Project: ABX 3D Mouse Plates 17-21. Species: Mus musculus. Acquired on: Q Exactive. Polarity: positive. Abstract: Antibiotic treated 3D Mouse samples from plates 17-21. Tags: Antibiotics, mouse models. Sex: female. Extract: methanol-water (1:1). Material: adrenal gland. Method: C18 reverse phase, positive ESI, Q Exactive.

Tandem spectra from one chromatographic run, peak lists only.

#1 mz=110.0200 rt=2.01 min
87.0041 <100>
77.9990 <12>
96.0094 <10>
69.9343 <9>
72.9375 <7>
79.0543 <3>
81.0701 <3>
90.9477 <3>

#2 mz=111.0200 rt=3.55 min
88.0043 <100>
70.9582 <57>
97.0094 <56>
87.0041 <52>
70.9421 <37>
69.9342 <34>
88.9683 <22>
88.9527 <18>
89.0023 <16>
98.0074 <11>
55.0548 <7>
56.9654 <6>
55.9350 <6>
106.0153 <5>
93.0700 <4>
72.9375 <4>
55.0184 <4>
91.0540 <3>
77.9995 <3>

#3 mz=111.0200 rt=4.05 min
88.0042 <100>
97.0095 <52>
70.9581 <33>
69.9342 <23>
87.0040 <21>
70.9421 <18>
88.9685 <16>
89.0020 <14>
98.0072 <6>
88.9524 <6>
56.9652 <5>
55.9349 <4>

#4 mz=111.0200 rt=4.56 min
88.0043 <100>
97.0095 <46>
70.9582 <28>
87.0041 <27>
69.9343 <18>
70.9421 <16>
89.0019 <13>
88.9685 <10>
98.0070 <5>
88.9524 <5>
55.9349 <4>
77.9989 <4>
96.0091 <3>

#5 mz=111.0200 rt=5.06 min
88.0043 <100>
87.0041 <75>
97.0095 <46>
70.9421 <24>
70.9581 <23>
69.9343 <14>
89.0020 <14>
77.9989 <11>
88.9523 <8>
98.0071 <8>
88.9683 <7>
96.0092 <6>
55.9349 <4>

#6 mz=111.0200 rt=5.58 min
88.0043 <100>
87.0041 <78>
97.0096 <41>
70.9582 <22>
70.9421 <20>
89.0020 <18>
69.9343 <11>
77.9989 <11>
98.0072 <8>
88.9525 <7>
88.9685 <7>
96.0093 <4>
72.9374 <4>
90.9480 <3>
55.9350 <3>

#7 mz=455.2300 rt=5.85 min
335.1892 <100>
317.1789 <22>
353.2015 <21>
409.2267 <6>
308.7777 <6>
58.9393 <5>

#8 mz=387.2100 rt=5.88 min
387.2148 <100>
79.2505 <6>
120.3440 <6>
89.2873 <6>
87.0823 <6>
84.4217 <6>
56.6247 <5>

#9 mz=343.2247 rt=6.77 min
343.2249 <100>
184.0733 <36>
301.1395 <7>
264.2695 <7>
321.7108 <6>
104.1372 <6>
79.8901 <5>
152.1092 <5>

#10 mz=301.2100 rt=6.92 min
301.2140 <100>
255.8816 <10>
159.1179 <8>
129.0706 <7>
67.0546 <7>
95.0179 <6>
183.0779 <6>
79.0670 <6>
129.0329 <6>
77.9021 <6>

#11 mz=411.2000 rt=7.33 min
411.2036 <100>
215.0212 <69>
243.0159 <66>
157.0155 <65>
181.0522 <63>
257.0313 <55>
189.0055 <55>
229.0369 <52>
185.0105 <51>
167.0370 <50>
195.0673 <49>
201.0056 <45>
131.0000 <41>
228.9999 <40>
171.0317 <39>
153.0210 <38>
145.0159 <33>
169.0158 <30>
203.0212 <29>
143.0003 <28>
243.0519 <27>
271.0469 <27>

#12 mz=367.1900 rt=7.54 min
303.1462 <100>
174.9900 <73>
321.1571 <70>
173.0112 <53>
189.0055 <38>
158.9950 <35>
177.0057 <33>
130.9999 <31>
116.9720 <27>
285.1361 <15>
191.0214 <15>
170.9954 <14>
145.0157 <13>
339.1666 <13>
181.0518 <12>
187.0261 <11>
116.9840 <11>
195.0665 <10>
203.0212 <9>
159.0315 <9>
115.9644 <9>
201.0439 <8>
